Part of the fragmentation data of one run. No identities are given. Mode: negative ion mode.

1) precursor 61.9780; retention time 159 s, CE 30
mz | intensity
----- | -----
61.987 | 999

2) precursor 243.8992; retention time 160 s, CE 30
mz | intensity
----- | -----
61.987 | 999
103.919 | 15
151.913 | 20
197.906 | 440
215.920 | 14
243.899 | 426

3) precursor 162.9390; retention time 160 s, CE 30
mz | intensity
----- | -----
61.987 | 999
116.920 | 99

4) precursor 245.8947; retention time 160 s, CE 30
mz | intensity
----- | -----
61.987 | 999
63.991 | 17
153.908 | 19
199.901 | 407
245.895 | 399

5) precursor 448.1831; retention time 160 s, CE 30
mz | intensity
----- | -----
61.987 | 999
216.509 | 13

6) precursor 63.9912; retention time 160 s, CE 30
mz | intensity
----- | -----
63.991 | 999

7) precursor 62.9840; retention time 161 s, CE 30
mz | intensity
----- | -----
62.984 | 999
62.991 | 309

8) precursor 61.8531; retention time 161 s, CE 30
mz | intensity
----- | -----
61.987 | 999

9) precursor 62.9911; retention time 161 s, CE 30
mz | intensity
----- | -----
62.984 | 999
62.991 | 310

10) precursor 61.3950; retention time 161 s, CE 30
mz | intensity
----- | -----
61.395 | 999
61.419 | 91
61.579 | 269

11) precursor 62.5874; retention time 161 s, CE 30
mz | intensity
----- | -----
61.987 | 999
62.984 | 32
62.991 | 10

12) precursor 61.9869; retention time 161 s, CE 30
mz | intensity
----- | -----
61.987 | 999

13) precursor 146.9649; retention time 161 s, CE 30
mz | intensity
----- | -----
61.987 | 999
80.821 | 15
81.215 | 17
104.788 | 15
109.072 | 16

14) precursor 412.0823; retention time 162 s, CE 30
mz | intensity
----- | -----
61.987 | 999

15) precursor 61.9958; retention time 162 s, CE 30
mz | intensity
----- | -----
61.987 | 999

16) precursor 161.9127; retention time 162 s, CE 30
mz | intensity
----- | -----
61.987 | 81
115.920 | 999
161.913 | 303

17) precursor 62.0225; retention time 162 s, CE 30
mz | intensity
----- | -----
61.987 | 999

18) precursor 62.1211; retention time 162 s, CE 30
mz | intensity
----- | -----
61.987 | 999

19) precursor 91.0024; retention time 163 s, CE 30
mz | intensity
----- | -----
70.888 | 999

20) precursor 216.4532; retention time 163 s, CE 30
mz | intensity
----- | -----
105.848 | 306
111.008 | 999
124.890 | 456
137.022 | 437
188.894 | 661

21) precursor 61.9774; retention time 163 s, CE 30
mz | intensity
----- | -----
61.987 | 999

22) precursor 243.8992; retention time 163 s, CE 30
mz | intensity
----- | -----
61.987 | 999
103.919 | 17
151.913 | 26
197.906 | 423
215.920 | 15
243.899 | 358

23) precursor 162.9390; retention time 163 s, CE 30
mz | intensity
----- | -----
61.987 | 999
116.920 | 109

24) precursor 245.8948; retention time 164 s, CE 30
mz | intensity
----- | -----
61.987 | 999
63.991 | 17
153.908 | 16
199.901 | 377
245.895 | 371

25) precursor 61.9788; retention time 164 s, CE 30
mz | intensity
----- | -----
61.987 | 999

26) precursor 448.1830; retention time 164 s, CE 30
mz | intensity
----- | -----
61.987 | 999

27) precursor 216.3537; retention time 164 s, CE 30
mz | intensity
----- | -----
59.013 | 466
83.013 | 353
111.008 | 999
175.023 | 364
186.896 | 325
188.894 | 523

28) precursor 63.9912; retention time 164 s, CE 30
mz | intensity
----- | -----
63.991 | 999

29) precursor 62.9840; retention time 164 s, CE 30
mz | intensity
----- | -----
62.984 | 999
62.991 | 300

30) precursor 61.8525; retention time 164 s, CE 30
mz | intensity
----- | -----
61.987 | 999

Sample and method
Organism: Arabidopsis thaliana
Acquired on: Thermo Q Exactive HF hybrid Orbitrap
Sample: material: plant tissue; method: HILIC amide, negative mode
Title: Arabidopsis Nit1 knockout metabolomics
Repository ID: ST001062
